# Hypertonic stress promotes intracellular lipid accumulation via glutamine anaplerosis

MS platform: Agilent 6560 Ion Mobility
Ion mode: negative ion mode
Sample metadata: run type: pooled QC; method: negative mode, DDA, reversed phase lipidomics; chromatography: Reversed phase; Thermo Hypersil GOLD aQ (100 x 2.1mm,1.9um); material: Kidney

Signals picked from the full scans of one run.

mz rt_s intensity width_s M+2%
821.552 782 3.7e4 12 -
795.530 782 2.9e4 6 -
728.525 782 2.3e4 18 16
810.559 782 1.8e4 2 -
1530.143 783 1.5e4 9 52
736.550 784 3.2e5 8 11
1442.092 784 1.5e4 7 37
1557.162 784 1.1e4 8 -
761.542 785 1.2e5 15 -
786.559 785 6.7e4 13 -
582.511 785 9.3e5 7 8
913.581 785 8.6e4 10 17
536.505 785 6.0e4 7 9
847.570 785 4.3e4 12 -
827.582 786 2.1e4 18 -
572.481 786 1.4e4 8 47
1546.141 786 1.3e4 12 -
674.512 786 8.2e4 9 13
599.501 786 2.2e4 8 -
810.534 787 1.8e4 10 -
740.524 789 1.3e5 9 13
700.527 789 5.7e4 12 -
1605.130 789 3.7e4 8 50
608.526 789 1.2e4 9 -
887.566 789 2.3e6 7 15
698.513 789 1.3e5 16 -
710.513 790 3.1e4 7 15
955.552 791 1.6e4 7 -
1631.142 791 1.3e4 8 54
873.582 792 2.0e4 16 -
666.509 792 1.3e4 23 -
581.526 792 1.2e4 13 -
701.528 793 2.9e4 12 -
1410.846 793 1.9e4 5 40
762.566 794 1.2e6 13 11
880.607 794 1.2e5 5 18
1480.129 794 2.9e4 5 48
854.592 795 4.3e5 5 15
788.582 795 3.8e5 8 -
792.555 795 6.5e4 6 20
875.567 795 3.7e4 5 16
1572.156 795 2.1e4 5 74
1506.143 795 1.8e4 6 -
842.592 795 1.8e4 15 -
1598.170 795 1.4e4 6 54
826.595 795 1.3e4 7 -
800.576 795 1.3e4 6 -
1510.120 796 1.5e4 8 -
1522.141 796 7.4e4 6 41
733.547 796 4.0e4 7 15
1484.105 796 2.5e4 6 48
1496.123 796 1.5e4 5 43
1548.156 797 3.6e4 6 49
1614.167 797 2.1e4 5 -
872.564 797 1.6e4 15 -
766.540 797 8.0e5 7 12
778.561 797 3.6e5 7 12
837.552 797 1.1e4 10 -
759.562 798 1.5e4 16 -
1500.101 798 1.2e4 5 -
1526.117 799 8.5e4 7 48
1538.136 799 5.2e4 7 45
1552.132 799 1.9e4 10 53
804.577 800 3.4e6 12 12
1564.154 800 2.9e5 8 48
901.581 801 1.4e4 9 19
863.566 803 3.3e5 9 14
1623.142 803 2.2e4 8 55
1476.100 803 7.5e4 6 41
1590.169 804 1.5e5 10 50
1534.111 804 1.2e4 12 -
716.524 805 6.6e5 7 10
774.545 805 1.3e5 6 -
584.526 805 1.9e4 6 -
1535.134 805 1.5e4 7 -
686.513 805 1.4e4 6 16
1502.116 806 8.3e4 7 48
1460.075 806 1.2e4 6 43
770.569 806 1.1e4 10 -
1649.156 806 1.6e4 8 51
830.593 807 1.7e6 9 13
742.540 807 5.7e5 7 13
775.550 807 1.8e5 7 -
775.591 807 9.6e4 7 -
1616.183 807 5.5e4 7 50
1529.134 807 3.9e4 6 19
1561.154 807 1.1e4 6 -
898.579 807 1.1e4 12 -
1327.077 808 3.6e4 7 -
1326.071 808 1.2e4 7 -
613.516 809 3.2e4 19 14
801.607 809 1.8e4 8 -
587.500 809 1.5e4 15 -
1318.066 809 1.2e4 10 -
1382.119 810 1.6e5 9 43
1294.067 810 1.6e5 8 39
1356.103 810 1.2e5 10 39
596.532 811 6.1e6 16 -
1268.051 811 9.8e4 9 35
1302.072 812 1.4e5 9 40
